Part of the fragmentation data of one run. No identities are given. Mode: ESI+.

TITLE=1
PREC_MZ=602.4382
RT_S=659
175.0140/15.8%
177.1578/11.3%
178.0733/11.1%
183.1181/13.3%
189.1658/28.4%
199.1890/14.3%
201.0334/15.3%
201.1618/12.5%
207.1204/65.6%
208.1172/12.1%
228.2019/15.9%
241.1033/14.8%
244.0607/12.5%
259.1686/24.6%
259.2388/100.0%
260.1693/12.0%
279.0731/12.8%
289.0912/13.8%
301.2158/40.4%
303.2274/16.9%
307.2021/14.1%
314.0659/11.8%
335.1242/11.0%
362.3346/36.7%
423.2133/13.0%
430.2328/16.3%
600.4318/14.5%
600.5717/17.3%
//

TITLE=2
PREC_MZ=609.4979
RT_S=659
178.1646/2.9%
189.1674/4.2%
190.0578/4.4%
191.1440/18.6%
192.1521/6.3%
232.9417/2.6%
247.2053/100.0%
248.2076/18.8%
259.2380/3.0%
270.2298/3.8%
271.2456/3.6%
273.1222/1.9%
282.2115/2.8%
287.2357/2.1%
303.2371/3.6%
315.1961/2.6%
333.1447/4.7%
341.2033/3.1%
357.2035/2.8%
418.2585/3.4%
432.3736/4.1%
468.3009/2.3%
510.4154/2.1%
529.2759/1.5%
529.3494/3.0%
551.4327/2.3%
606.5396/3.3%
606.5955/6.0%
//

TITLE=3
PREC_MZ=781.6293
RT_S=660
173.1267/7.3%
175.0737/10.7%
188.1083/7.0%
243.2049/9.0%
244.1382/18.1%
245.1314/7.1%
246.1507/46.0%
262.1424/9.1%
272.1307/12.1%
274.1402/13.0%
279.0884/9.5%
290.1372/56.1%
291.1430/17.3%
292.1470/17.1%
316.1163/14.1%
316.1395/10.9%
318.1367/24.1%
319.1328/10.6%
336.1458/100.0%
337.1486/22.6%
354.1539/8.7%
378.3080/7.9%
400.3099/8.4%
463.8151/7.3%
477.2842/8.8%
593.5183/8.4%
597.4866/8.4%
722.4564/7.5%
//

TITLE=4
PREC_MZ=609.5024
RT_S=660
189.1588/3.7%
191.1407/6.8%
191.1601/4.4%
217.0586/2.9%
239.2514/3.8%
245.1463/3.5%
247.2055/100.0%
248.2076/18.8%
259.2387/6.9%
260.2449/3.4%
263.1623/3.3%
273.1293/8.8%
282.2779/3.8%
301.1441/2.6%
309.2813/4.4%
311.3120/3.5%
343.1785/2.6%
345.1879/5.9%
351.2640/3.6%
352.3200/3.4%
476.2471/3.7%
480.1594/3.6%
523.2158/3.1%
531.5031/2.7%
564.4432/2.7%
606.4329/3.0%
607.5109/4.5%
607.5763/3.1%
//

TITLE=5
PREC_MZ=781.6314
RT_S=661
184.0711/11.7%
207.0651/7.1%
244.1305/23.2%
245.1253/7.9%
246.1520/41.8%
247.1503/11.0%
264.1987/7.5%
272.1259/9.3%
279.0869/7.7%
288.2358/8.6%
290.1397/47.2%
293.1699/7.2%
297.1120/7.6%
308.1545/10.7%
316.1232/16.8%
317.1295/9.7%
318.1347/21.0%
334.1218/11.5%
335.1273/11.6%
336.1432/100.0%
337.1449/10.4%
354.3430/7.4%
359.0273/8.1%
597.4746/12.4%
598.4882/8.5%
675.4642/7.3%
779.4778/10.6%
781.6255/9.7%
//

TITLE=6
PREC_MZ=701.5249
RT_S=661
191.1466/29.7%
192.1449/22.9%
193.1526/11.8%
205.1948/26.5%
215.0501/76.5%
215.1422/11.2%
216.0490/29.6%
241.0801/12.0%
271.1101/41.4%
273.1001/14.8%
285.0118/11.5%
309.0932/20.5%
323.1808/11.5%
327.0980/18.9%
343.2027/11.1%
356.0718/16.2%
384.1628/12.0%
396.2983/13.1%
401.2975/11.2%
472.4650/11.2%
545.2842/12.5%
557.2886/31.4%
579.5041/13.1%
683.4242/100.0%
684.4316/18.2%
698.4652/12.5%
698.5585/23.0%
699.4250/18.2%
//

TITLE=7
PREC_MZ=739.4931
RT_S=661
191.1440/9.8%
213.1639/10.6%
219.1144/8.9%
223.1686/9.2%
239.2341/9.4%
248.2444/9.2%
279.1372/14.2%
297.1406/12.2%
309.2792/8.3%
340.3210/8.4%
364.2881/7.9%
381.2836/13.0%
391.2639/28.7%
410.2785/16.9%
411.2814/13.3%
450.2531/10.6%
493.4054/8.3%
521.3904/14.4%
522.4111/21.9%
539.3977/8.5%
551.3936/8.0%
557.2720/8.2%
694.0036/9.2%
708.5511/8.0%
735.5753/8.0%
736.5753/8.5%
737.5783/8.3%
739.4892/100.0%
//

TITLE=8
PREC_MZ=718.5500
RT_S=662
191.1449/100.0%
192.1492/16.3%
199.1738/16.6%
215.0516/90.3%
216.1229/12.9%
233.1812/18.4%
271.1066/89.6%
273.1126/10.4%
292.1932/11.8%
309.3615/13.2%
314.3085/13.2%
327.0977/10.2%
365.1474/19.3%
366.1535/10.8%
383.1843/10.4%
427.2604/10.4%
480.1841/10.5%
513.0052/10.7%
521.5377/10.8%
610.3994/11.3%
623.2263/19.2%
663.4756/10.4%
701.4173/13.3%
701.4901/10.7%
715.5480/12.4%
716.4172/16.0%
716.5571/14.3%
716.7204/11.6%
//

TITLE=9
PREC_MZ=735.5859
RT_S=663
173.1325/10.7%
187.1457/9.8%
241.0308/8.8%
247.2071/13.4%
255.2160/9.3%
279.1280/37.0%
283.2635/10.9%
297.1373/8.8%
363.2569/18.2%
364.2711/9.0%
391.2560/100.0%
392.2592/22.3%
400.2115/9.2%
409.2660/22.9%
466.3300/10.7%
475.4030/8.9%
521.3969/73.6%
535.0062/9.7%
539.3981/21.8%
583.2945/10.3%
593.3622/9.8%
607.3909/11.8%
623.4580/17.0%
651.5267/23.3%
652.5180/9.7%
708.5843/8.8%
719.4813/9.4%
732.7020/8.8%
//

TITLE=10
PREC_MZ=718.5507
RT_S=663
191.1426/20.2%
215.0481/78.9%
225.1041/5.2%
229.0667/5.0%
261.0639/7.2%
271.1103/100.0%
274.1171/5.1%
283.2711/16.2%
296.2924/5.7%
304.1443/6.2%
309.0810/19.7%
310.0985/8.9%
327.0948/8.8%
341.2412/6.6%
365.1508/27.1%
370.2673/6.0%
385.2756/5.3%
418.2656/7.3%
438.2048/5.2%
463.1689/6.8%
589.4283/5.1%
600.4734/5.1%
619.3884/10.2%
654.6581/5.1%
659.5529/5.8%
679.6319/6.4%
715.6146/10.0%
716.4982/12.3%
//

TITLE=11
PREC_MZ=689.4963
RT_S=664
169.0821/3.3%
178.0517/3.5%
191.1418/4.7%
194.0485/3.9%
195.0640/8.6%
197.0800/3.4%
208.0679/4.0%
223.0596/15.4%
239.0509/5.3%
241.0697/20.0%
242.0726/4.7%
295.1129/3.6%
354.1006/3.5%
431.1490/5.0%
440.2146/4.8%
443.3792/3.3%
465.2362/8.0%
466.2468/4.1%
477.3364/3.6%
565.3483/4.5%
566.3463/8.3%
577.3695/27.7%
578.3683/7.0%
579.3911/7.0%
591.3587/15.3%
669.3989/13.4%
670.4194/6.3%
689.4958/100.0%
//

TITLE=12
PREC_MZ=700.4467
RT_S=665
191.1416/29.5%
192.1443/15.9%
215.0484/47.7%
225.0405/9.1%
227.0766/9.0%
235.0652/8.0%
268.9776/9.9%
271.1126/22.7%
272.1129/11.3%
309.0828/10.2%
365.1502/14.4%
366.1623/8.7%
431.1385/19.1%
439.1914/8.9%
453.2199/8.6%
479.2315/13.3%
480.2397/11.7%
543.2653/10.8%
557.2772/63.0%
558.2834/38.6%
579.3595/57.5%
580.3629/10.3%
681.4197/14.4%
683.4173/100.0%
684.4190/62.7%
685.4277/19.7%
697.5570/10.2%
698.5558/11.4%
//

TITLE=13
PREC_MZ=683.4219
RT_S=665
187.0545/6.0%
196.0709/10.2%
197.0851/12.0%
221.0432/24.8%
239.0555/100.0%
241.0736/8.3%
259.0741/6.8%
260.2477/6.2%
349.2826/6.5%
353.0933/9.7%
369.2003/5.9%
403.3100/7.7%
411.3599/7.1%
431.1413/9.9%
431.2020/7.5%
453.2166/21.9%
454.2312/7.6%
549.4872/7.3%
554.3635/7.1%
557.2751/33.6%
577.3468/7.2%
579.3555/23.2%
591.3527/15.0%
605.3813/8.9%
669.4138/8.3%
672.3000/7.2%
681.5328/7.9%
683.4165/30.8%
//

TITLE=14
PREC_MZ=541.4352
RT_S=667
168.9897/7.4%
261.1213/33.3%
262.1339/4.0%
283.2780/9.5%
290.2530/2.3%
311.2966/5.0%
367.2223/5.6%
373.2567/8.3%
401.2798/100.0%
402.2874/34.4%
403.2893/3.8%
419.2969/8.8%
420.2767/3.8%
454.3959/9.4%
457.1662/2.8%
458.4287/3.5%
459.1776/6.7%
499.4016/3.8%
499.4683/3.4%
526.3382/4.4%
539.2178/4.2%
539.5278/7.8%
541.4389/70.4%
//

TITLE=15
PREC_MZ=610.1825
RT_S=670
225.0379/7.4%
239.0956/54.2%
240.0965/19.4%
242.1114/8.6%
266.9979/20.2%
268.9818/10.3%
281.0516/28.2%
283.0446/10.4%
285.0092/57.9%
286.0089/24.1%
299.0593/55.8%
300.0634/14.0%
326.9651/12.2%
344.9733/11.0%
355.0684/100.0%
356.0683/34.8%
357.0710/15.6%
373.0747/13.1%
400.9797/15.7%
401.9839/7.6%
415.0342/9.8%
416.0446/7.7%
418.9963/21.2%
419.9963/6.8%
421.9896/7.4%
489.0608/7.3%
543.1813/7.0%
607.4081/11.6%
//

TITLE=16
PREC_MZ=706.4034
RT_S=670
190.1209/2.5%
245.1038/2.6%
252.1501/3.2%
286.1442/3.5%
304.1538/4.3%
305.1550/3.4%
322.1702/3.8%
324.1858/3.3%
333.2716/3.4%
350.1622/8.9%
357.2872/3.1%
373.1404/3.4%
378.2796/3.0%
388.2763/4.3%
417.2887/2.9%
433.2057/2.9%
434.2819/7.2%
435.2933/4.3%
451.4330/2.6%
463.2948/2.5%
464.9333/3.0%
535.2159/3.3%
546.4092/3.6%
574.4052/4.7%
686.4423/2.7%
693.4765/3.0%
704.5487/3.2%
706.4055/100.0%
//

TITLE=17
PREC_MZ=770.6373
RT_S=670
173.1655/20.6%
192.0616/20.0%
201.1626/23.5%
219.1365/16.1%
219.1744/100.0%
253.1679/23.3%
253.2167/26.5%
255.2296/15.9%
259.2471/15.7%
280.2050/19.0%
283.1725/16.3%
307.2645/18.4%
310.1670/23.7%
313.1416/14.7%
327.3012/16.1%
351.1974/18.6%
383.1488/19.8%
424.2631/24.7%
425.2636/19.2%
425.2918/22.2%
427.1082/18.6%
480.3330/14.9%
552.4808/21.4%
613.5144/17.1%
657.4102/16.5%
740.3208/16.9%
754.6531/15.3%
767.4131/16.5%
//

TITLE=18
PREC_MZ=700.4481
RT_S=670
209.0955/2.5%
215.0458/7.2%
279.1977/3.3%
297.2041/2.9%
322.1682/5.4%
325.2180/4.0%
326.2018/2.4%
327.0809/10.7%
353.0932/9.6%
354.1040/3.3%
431.1413/7.3%
432.1365/3.2%
453.2174/22.9%
455.2248/4.6%
479.2352/21.9%
557.2825/42.8%
558.2797/11.2%
559.2806/4.1%
579.3584/41.7%
579.4268/2.5%
580.3635/18.4%
605.3777/22.8%
606.3746/12.9%
607.3753/3.4%
683.4209/100.0%
684.4247/53.3%
685.4302/13.3%
697.5564/2.6%
//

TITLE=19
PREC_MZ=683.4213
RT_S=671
241.0814/15.6%
262.0214/11.0%
288.1534/11.3%
327.0803/42.8%
327.9392/10.8%
328.0807/17.6%
349.2901/10.9%
353.0964/45.6%
384.3987/10.2%
398.3222/13.1%
431.1390/36.4%
432.1452/11.8%
437.2563/10.6%
453.2176/92.0%
479.2357/89.6%
480.2386/19.8%
521.2806/14.6%
549.3696/13.0%
557.2778/99.4%
558.2864/35.6%
558.3506/11.6%
579.3596/57.8%
579.4373/12.1%
580.3650/25.0%
581.3796/12.6%
605.3740/74.0%
606.3805/33.8%
683.4263/100.0%
//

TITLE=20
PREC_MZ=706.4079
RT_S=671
190.1221/2.5%
190.1666/2.8%
216.1405/3.3%
231.0971/2.7%
244.1348/3.5%
286.1462/8.1%
288.1459/2.8%
304.1553/3.3%
305.1587/3.7%
309.2738/4.1%
322.1672/10.5%
323.1837/3.1%
332.1625/2.6%
350.1581/5.5%
351.1581/3.9%
429.3353/2.5%
434.2863/5.9%
435.2834/2.5%
462.2839/5.7%
546.4244/2.8%
592.4116/3.5%
686.4362/4.5%
703.5115/6.9%
703.7087/2.5%
704.3647/2.6%
704.5723/3.9%
704.6215/2.5%
706.4054/100.0%
//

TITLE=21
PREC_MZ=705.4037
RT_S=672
190.1188/1.1%
215.0427/0.8%
258.1466/0.8%
286.1431/1.9%
304.1531/5.2%
322.1627/2.3%
328.0784/0.9%
350.1584/2.8%
354.0931/1.0%
355.0999/0.8%
434.2977/1.8%
454.2200/0.8%
462.3087/1.4%
480.2291/1.0%
546.4100/0.8%
558.2869/1.0%
559.2986/0.8%
580.3672/3.0%
581.3629/1.7%
606.3895/1.4%
607.4666/0.9%
684.4271/1.4%
685.4337/2.4%
686.4261/1.5%
702.5352/1.3%
703.5002/1.0%
703.5358/1.4%
705.4039/100.0%
//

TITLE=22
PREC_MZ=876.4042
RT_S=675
170.9689/55.1%
181.0435/17.6%
182.0512/6.8%
186.9416/7.8%
213.0148/22.3%
215.0242/6.3%
234.9632/6.5%
255.0658/6.7%
257.0554/6.9%
266.9139/62.5%
267.1718/10.6%
267.9169/5.3%
268.9074/9.2%
290.8743/9.5%
297.1078/9.8%
309.2803/6.3%
339.1480/5.7%
340.9314/40.5%
342.9347/7.3%
351.0070/9.5%
353.1029/6.7%
364.8890/9.9%
425.0200/6.0%
427.0534/7.5%
693.4982/6.3%
873.6417/100.0%
874.1823/5.6%
874.6529/59.9%
//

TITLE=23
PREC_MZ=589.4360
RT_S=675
176.0161/13.7%
199.9776/4.6%
223.8619/4.1%
283.2637/35.7%
287.2268/7.0%
290.2531/11.9%
309.1213/5.3%
310.1013/11.6%
310.3123/6.0%
338.2944/4.8%
355.0449/11.3%
393.2002/6.2%
393.3230/7.6%
394.2219/5.3%
425.2015/13.1%
433.3694/4.5%
449.2771/100.0%
449.3347/10.7%
450.2769/39.4%
451.0345/4.8%
544.5450/9.6%
556.3677/4.6%
586.5499/12.3%
586.5850/8.1%
587.5327/5.1%
587.5667/12.5%
589.4370/93.8%
//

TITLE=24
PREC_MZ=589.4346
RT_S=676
176.0635/11.9%
185.1395/13.4%
223.1443/11.6%
264.1421/18.5%
272.0405/8.0%
283.2686/20.0%
309.1279/24.2%
320.2323/10.3%
329.2358/7.4%
380.1849/17.7%
396.2380/4.6%
423.2007/6.5%
449.2813/78.9%
450.2855/46.1%
452.2784/7.9%
466.0964/9.3%
476.1046/10.3%
478.9651/6.2%
544.4630/7.0%
558.3489/21.6%
560.3897/14.1%
586.3773/8.0%
586.5372/5.4%
586.6014/8.7%
587.4242/6.7%
587.5134/9.7%
589.4353/100.0%
//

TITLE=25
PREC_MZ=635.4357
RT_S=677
175.0138/6.1%
175.0369/6.5%
203.1779/13.2%
223.1427/9.5%
224.1398/10.2%
257.2407/9.3%
259.2422/14.6%
269.2232/8.9%
283.2389/7.3%
287.0173/7.0%
306.1971/7.3%
312.0780/6.7%
315.1669/8.8%
380.3484/7.9%
389.2100/8.9%
407.2831/7.9%
429.4110/8.9%
453.2104/7.4%
471.2765/9.3%
479.9853/6.5%
509.2864/7.0%
533.2704/8.1%
578.3646/7.7%
591.4332/10.2%
620.4197/8.0%
621.4108/6.2%
633.4581/8.6%
635.4386/100.0%
//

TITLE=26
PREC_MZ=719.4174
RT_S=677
215.0435/9.6%
239.1365/4.9%
255.1694/5.1%
259.2097/4.6%
271.1016/6.7%
272.1091/4.1%
275.1754/7.1%
290.2241/6.6%
311.2954/5.1%
336.2191/6.0%
355.0981/5.6%
365.1506/5.4%
369.1027/5.2%
381.1251/4.8%
447.3119/8.8%
453.2216/8.1%
467.3352/4.6%
471.3343/4.1%
482.2555/6.0%
496.2670/5.7%
534.4169/6.0%
573.5096/5.7%
595.3849/6.2%
601.4061/4.5%
656.3839/5.0%
717.4319/7.7%
717.5750/12.1%
719.4175/100.0%
//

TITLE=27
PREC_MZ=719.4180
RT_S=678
191.1425/3.9%
229.0957/5.4%
247.2053/4.1%
271.1133/4.1%
309.2750/4.4%
345.1320/5.9%
359.1470/4.4%
360.0335/4.4%
400.2723/4.7%
405.3026/6.1%
414.2683/5.5%
469.2417/5.5%
540.4412/5.2%
558.2747/4.9%
561.0391/5.3%
617.4075/4.7%
621.3948/6.3%
653.4344/4.8%
663.4316/4.0%
681.4860/5.8%
699.4568/8.4%
700.4830/4.6%
701.5701/3.7%
705.5196/4.7%
715.5494/4.0%
716.6221/3.9%
717.3883/4.1%
719.4145/100.0%
//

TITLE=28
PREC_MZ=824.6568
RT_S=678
213.1653/3.6%
218.1299/4.1%
223.2093/2.9%
245.2263/3.4%
286.1184/2.9%
299.0561/3.4%
305.2433/5.4%
307.2622/100.0%
308.2652/17.5%
309.2668/10.9%
331.2431/2.5%
343.7069/3.6%
373.2199/4.8%
377.1284/2.4%
409.3138/2.6%
412.2882/2.8%
473.3185/3.3%
482.3397/2.6%
540.3733/3.1%
554.0007/3.2%
603.2522/2.9%
612.5353/3.3%
652.4356/3.4%
658.1790/2.8%
697.4343/2.9%
759.9538/2.9%
788.6415/2.7%
822.2356/2.8%
//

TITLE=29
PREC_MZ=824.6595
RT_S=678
179.1768/4.3%
181.1255/5.2%
195.1352/5.0%
215.1781/4.6%
279.2307/4.9%
300.0002/6.9%
307.1765/5.6%
307.2640/100.0%
308.2668/36.0%
310.2373/5.0%
327.2282/8.5%
333.1413/5.5%
394.1643/4.6%
490.2213/4.4%
546.5016/5.1%
577.1022/4.5%
636.4956/5.6%
670.9755/5.2%
686.4420/5.2%
744.5468/4.6%
757.4854/5.6%
793.6063/4.7%
821.4813/4.6%
821.5709/5.2%
821.6707/7.8%
822.0729/8.1%
822.3668/4.6%
822.5535/5.5%
//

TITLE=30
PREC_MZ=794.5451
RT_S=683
255.2308/9.3%
282.2529/7.9%
283.2639/14.1%
316.1624/8.6%
353.2443/6.3%
370.3007/6.8%
426.1829/9.5%
429.2765/6.5%
439.1888/10.9%
440.3062/9.6%
459.2512/7.3%
482.2097/7.7%
495.2676/58.8%
533.3028/10.8%
546.3505/6.7%
551.3264/80.5%
552.3305/36.1%
606.2835/7.2%
607.3871/100.0%
607.8273/9.2%
608.3849/44.9%
609.4071/13.2%
663.2977/7.8%
663.4506/52.1%
664.4515/36.9%
755.3685/14.7%
773.3819/7.2%
792.5147/8.1%
//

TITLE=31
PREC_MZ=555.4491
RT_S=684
240.2393/36.1%
261.1234/100.0%
275.1395/25.7%
281.0417/33.5%
285.0114/23.0%
329.9367/29.3%
355.0711/16.7%
356.0767/33.0%
367.3339/28.8%
390.9774/46.6%
401.2736/34.5%
402.2867/29.3%
415.2898/84.8%
416.2892/37.7%
516.8410/36.1%
524.4357/34.5%
552.4487/36.6%
553.4169/39.8%
553.7046/33.5%
555.4448/87.9%
//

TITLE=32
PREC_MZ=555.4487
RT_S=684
213.1628/15.4%
215.1779/11.9%
261.1147/29.8%
268.2076/19.1%
277.1753/17.9%
280.3446/18.4%
287.0114/22.3%
295.2750/12.4%
299.0574/20.6%
310.2533/15.9%
367.1307/15.9%
401.2774/60.3%
402.2823/21.6%
415.2995/48.6%
421.3975/21.6%
448.9148/16.4%
472.3332/17.1%
513.4485/17.9%
555.4477/100.0%
//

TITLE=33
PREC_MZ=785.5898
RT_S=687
184.0741/8.7%
202.9463/3.6%
259.1696/6.0%
283.2551/7.9%
308.2906/4.1%
311.2920/3.3%
323.2448/3.5%
412.2643/3.8%
433.2500/3.8%
447.2457/3.5%
459.3097/3.9%
463.3449/3.8%
494.2546/4.0%
517.2717/3.4%
525.3054/4.8%
552.3337/5.7%
555.5096/5.4%
571.2853/4.3%
595.3909/5.0%
607.3870/5.8%
609.3286/4.1%
616.4213/4.6%
665.3865/3.4%
698.4352/3.4%
781.5044/5.2%
783.6013/3.7%
783.7297/3.9%
785.5829/100.0%
//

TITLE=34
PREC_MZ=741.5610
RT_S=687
177.1676/4.3%
189.1610/5.3%
202.0692/5.7%
207.1768/6.6%
215.0436/5.9%
243.0483/7.9%
248.1954/5.5%
259.0322/6.3%
259.2386/16.0%
266.2505/5.9%
276.2059/7.7%
287.0756/8.3%
289.2168/4.8%
307.2589/5.8%
309.2654/4.5%
327.2269/4.3%
332.1566/4.2%
413.2769/4.7%
548.3813/7.0%
576.4570/7.1%
630.5389/7.1%
657.6949/9.1%
709.5305/4.3%
738.5165/4.7%
739.3079/4.9%
739.4667/4.4%
739.5209/4.6%
741.5565/100.0%
//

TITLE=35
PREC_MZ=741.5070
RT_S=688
167.9902/7.7%
191.1743/8.6%
253.2105/8.3%
259.2372/7.5%
275.2373/5.7%
291.2038/5.8%
308.2648/5.8%
309.2685/5.4%
335.2394/6.0%
351.3085/6.7%
381.2981/5.9%
389.1567/8.3%
405.2478/5.4%
423.2872/7.8%
424.2509/6.4%
483.3389/6.3%
528.5182/6.0%
571.3359/6.4%
576.4225/6.5%
576.5286/6.6%
577.5375/7.0%
579.3494/8.1%
661.4852/5.8%
680.4786/6.0%
686.5266/5.2%
738.4815/5.2%
739.6106/5.5%
741.5106/100.0%
//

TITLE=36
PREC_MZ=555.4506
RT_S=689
225.0482/5.0%
261.1181/40.6%
275.1370/25.6%
275.1620/8.8%
299.0612/6.2%
307.3083/10.9%
340.3227/7.5%
356.0658/12.5%
401.2726/19.8%
402.2784/13.8%
415.2982/67.9%
416.2886/6.4%
475.3626/5.0%
491.4161/11.2%
515.4238/5.5%
526.1047/6.7%
553.2448/4.9%
553.4162/5.0%
555.4493/100.0%
//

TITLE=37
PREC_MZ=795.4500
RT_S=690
295.2082/5.6%
311.2971/4.0%
312.3061/5.4%
333.3183/4.1%
357.2745/3.7%
423.0799/3.8%
423.3331/2.8%
461.3224/2.7%
489.4083/2.9%
529.3593/4.8%
551.3167/6.0%
552.3270/3.2%
607.3935/4.1%
671.4167/4.3%
671.4564/5.1%
697.4384/2.9%
738.4976/3.5%
754.4949/2.8%
756.3580/4.4%
774.4611/3.0%
775.4764/2.6%
791.5524/3.3%
792.0359/5.1%
793.4203/3.0%
793.4742/5.7%
793.5472/4.2%
793.6396/4.3%
795.4496/100.0%
//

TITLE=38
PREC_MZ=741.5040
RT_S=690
177.1606/10.2%
191.1562/4.9%
206.1496/5.2%
255.0765/4.5%
259.2377/4.7%
281.2419/4.0%
289.2196/4.9%
299.1136/5.7%
332.2877/6.7%
336.1627/6.2%
359.1815/4.9%
367.1508/4.6%
408.2000/3.8%
412.2905/4.7%
438.2820/5.4%
446.3193/4.1%
505.4116/4.7%
536.3520/3.8%
552.3302/4.8%
578.5283/4.5%
590.4794/5.5%
619.5966/4.7%
659.4924/4.3%
699.3714/4.3%
708.6033/4.2%
739.4692/5.6%
739.5455/6.8%
741.5073/100.0%
//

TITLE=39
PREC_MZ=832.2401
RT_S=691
225.0405/22.0%
239.0958/29.2%
240.1016/17.0%
241.0860/10.8%
281.0514/18.7%
282.0492/9.4%
283.2601/9.8%
285.0038/10.9%
291.2192/11.5%
299.0607/70.8%
300.0659/20.7%
301.0574/15.1%
341.0152/14.5%
355.0722/100.0%
356.0692/25.2%
357.0677/18.2%
358.0747/13.0%
359.0397/18.2%
369.1169/14.9%
373.0805/9.3%
400.9780/9.9%
415.0383/21.3%
430.0841/20.9%
489.0506/12.3%
670.4012/13.1%
705.5006/12.3%
829.6125/37.9%
830.6103/22.1%
//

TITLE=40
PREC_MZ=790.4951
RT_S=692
377.0726/15.4%
465.2610/19.1%
519.4431/13.5%
535.1912/13.1%
543.2639/19.3%
557.2712/26.7%
558.2880/20.9%
561.4391/17.2%
565.3399/12.9%
566.3685/14.6%
583.2931/47.9%
647.3108/15.6%
669.3416/14.2%
669.3982/82.9%
670.4064/59.3%
671.4174/27.1%
695.4191/17.9%
696.4338/33.7%
697.4206/16.2%
719.4161/14.0%
736.3798/14.6%
773.4692/100.0%
774.4707/55.6%
775.4655/30.6%
787.1276/19.9%
787.5712/14.6%
788.0705/16.4%
788.3910/12.7%
//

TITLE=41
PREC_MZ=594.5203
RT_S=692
181.1192/8.1%
215.0484/9.1%
223.1348/9.1%
233.0604/8.7%
239.1383/7.4%
261.2233/8.6%
262.2213/8.1%
271.1046/9.4%
290.1171/6.9%
305.0848/10.4%
309.3237/12.1%
310.3066/31.1%
311.3164/25.4%
323.0576/12.6%
338.3339/7.5%
362.3410/6.6%
370.1984/12.0%
376.3150/16.5%
401.2790/7.0%
517.4549/8.6%
517.4924/8.2%
524.4968/8.7%
536.4734/7.1%
541.5546/8.4%
555.4766/16.6%
591.5624/6.7%
592.4221/7.4%
594.5155/100.0%
//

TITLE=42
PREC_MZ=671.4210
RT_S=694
190.1768/5.8%
207.2115/6.7%
217.0522/5.3%
236.1335/5.8%
247.1456/8.2%
269.1973/8.5%
288.1533/7.0%
300.2917/8.3%
315.1395/7.0%
335.3139/4.8%
338.1186/5.1%
398.3557/7.1%
403.3134/7.5%
404.2635/4.9%
414.2343/7.4%
475.2917/7.6%
487.3203/5.6%
501.2928/11.0%
502.3104/4.5%
505.1500/4.5%
541.9934/8.0%
571.4821/5.0%
586.4529/4.9%
616.5645/6.4%
651.4312/5.8%
656.3832/5.2%
669.4823/5.6%
671.4223/100.0%
//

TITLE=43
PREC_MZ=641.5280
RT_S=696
211.0953/8.5%
212.1559/12.6%
233.1108/13.1%
233.1891/10.4%
240.1477/11.7%
251.2392/14.2%
254.1973/10.1%
269.1664/11.0%
324.2712/10.7%
351.2939/17.2%
353.3124/12.9%
361.1548/11.2%
365.3143/9.6%
369.0907/9.3%
383.3259/14.6%
385.3373/10.9%
406.1263/15.0%
415.3516/12.4%
474.2292/13.4%
476.2334/10.2%
556.2950/10.9%
559.2377/12.0%
618.9174/16.1%
637.7763/8.7%
638.5328/14.5%
638.6530/9.0%
639.4289/22.4%
641.5272/100.0%
//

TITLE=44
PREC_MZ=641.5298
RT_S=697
203.1137/5.4%
207.1006/3.8%
219.1488/4.9%
224.0808/3.6%
226.1296/3.6%
237.2176/4.1%
252.1363/3.6%
301.2472/4.1%
334.2963/3.8%
351.2972/5.0%
352.3014/3.9%
353.2825/6.8%
359.2151/4.1%
361.3311/8.1%
370.2372/4.8%
373.1338/4.5%
386.3562/3.6%
403.3143/3.6%
474.2209/9.5%
475.2299/6.2%
476.2100/4.1%
527.3969/3.6%
556.4604/4.5%
638.6329/3.5%
639.4360/16.7%
639.5590/4.4%
639.6130/4.1%
641.5292/100.0%
//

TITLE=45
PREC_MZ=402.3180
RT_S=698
221.0779/10.9%
229.0832/7.3%
248.1234/7.3%
249.1113/6.3%
286.2005/3.6%
286.3032/4.3%
322.2234/11.8%
361.2262/9.0%
385.3265/7.6%
400.3941/6.5%
402.3157/100.0%
//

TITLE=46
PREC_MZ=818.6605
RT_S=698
255.2291/71.4%
255.2879/28.4%
258.2281/26.5%
281.2463/100.0%
282.2544/23.1%
283.2586/21.5%
291.1746/25.5%
295.0761/16.5%
309.2742/71.1%
310.2856/69.2%
327.2810/16.2%
341.1556/23.4%
349.2733/17.5%
385.2341/24.4%
438.2841/22.3%
475.9996/17.8%
525.3291/22.5%
550.4204/17.8%
583.4930/17.5%
621.1897/21.8%
621.4131/17.5%
672.4312/21.5%
705.4754/17.8%
707.5355/34.0%
783.6455/18.6%
814.5134/17.5%
815.0332/17.5%
816.5479/30.5%
//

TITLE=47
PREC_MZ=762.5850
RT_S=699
184.0703/9.9%
225.0862/13.9%
309.2818/10.7%
311.1431/15.4%
339.0880/11.7%
378.1715/16.0%
443.3108/9.5%
448.3557/11.1%
464.2739/11.4%
466.8138/12.5%
475.0222/11.1%
475.3080/12.7%
489.0578/11.2%
524.3983/12.0%
606.4651/19.7%
649.4350/9.6%
650.4531/15.2%
651.4787/15.5%
661.5306/10.4%
662.4335/10.3%
705.6616/10.4%
706.6324/52.7%
745.5263/9.8%
758.5213/13.0%
758.5591/13.0%
759.6580/13.0%
760.5792/10.4%
762.5803/100.0%
//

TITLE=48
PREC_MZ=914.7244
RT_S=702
205.1527/4.5%
224.0748/3.9%
226.0446/3.8%
233.1703/3.2%
264.2031/3.8%
266.2564/3.4%
273.2011/2.9%
289.2501/3.8%
290.2506/3.3%
307.2604/100.0%
308.2661/27.9%
309.0956/2.7%
309.2775/92.2%
310.2827/20.7%
311.2993/3.6%
329.1175/3.4%
351.2803/4.9%
359.0759/2.7%
501.3816/3.4%
519.1248/3.4%
588.3125/4.8%
613.2418/4.6%
636.2831/3.2%
637.2566/3.4%
676.5188/4.2%
872.4017/2.9%
911.5727/2.9%
912.5864/2.7%
//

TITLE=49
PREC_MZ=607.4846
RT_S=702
215.0476/100.0%
216.0599/17.2%
240.1009/14.5%
245.1096/14.4%
271.1082/79.1%
271.1903/3.9%
284.3036/9.6%
355.1980/7.5%
363.3285/7.3%
408.1783/17.8%
416.3099/8.5%
562.2404/7.0%
604.3109/9.3%
604.5799/14.2%
605.1125/13.9%
605.4125/13.8%
605.7124/8.2%
//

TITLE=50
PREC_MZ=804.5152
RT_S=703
200.1281/8.4%
201.1400/8.1%
244.0914/11.9%
328.2074/8.9%
351.2952/8.0%
392.2095/10.4%
450.4626/8.0%
461.3082/8.0%
462.3582/11.4%
481.2489/8.6%
483.3925/8.0%
494.2726/8.9%
557.2804/19.3%
598.3942/8.6%
599.4891/9.7%
637.3527/11.4%
661.3311/10.2%
662.3550/9.4%
681.3955/11.2%
683.4222/100.0%
684.4255/52.8%
709.4211/20.3%
743.6138/13.5%
787.4964/30.1%
788.4844/36.0%
789.4885/12.3%
801.7146/10.3%
802.6191/8.6%
//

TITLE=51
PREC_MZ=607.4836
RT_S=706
215.0479/82.8%
216.0490/8.7%
245.1894/6.7%
247.0196/5.4%
247.2131/4.1%
271.1068/100.0%
272.1135/14.8%
281.2051/7.1%
287.2433/7.6%
289.1188/13.3%
309.2797/6.8%
348.2876/5.8%
351.2912/5.0%
385.2252/8.1%
437.4864/3.1%
472.3878/5.4%
566.6475/2.9%
604.8879/6.6%
605.5721/7.7%
//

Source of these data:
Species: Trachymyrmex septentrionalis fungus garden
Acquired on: maXis
Study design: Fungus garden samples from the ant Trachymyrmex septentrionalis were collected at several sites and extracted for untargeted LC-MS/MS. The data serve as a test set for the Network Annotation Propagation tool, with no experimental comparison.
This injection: material: fungus garden; extract: dichloromethane/methanol; method: C18 reversed phase, ESI, maXis Q-TOF
Dataset: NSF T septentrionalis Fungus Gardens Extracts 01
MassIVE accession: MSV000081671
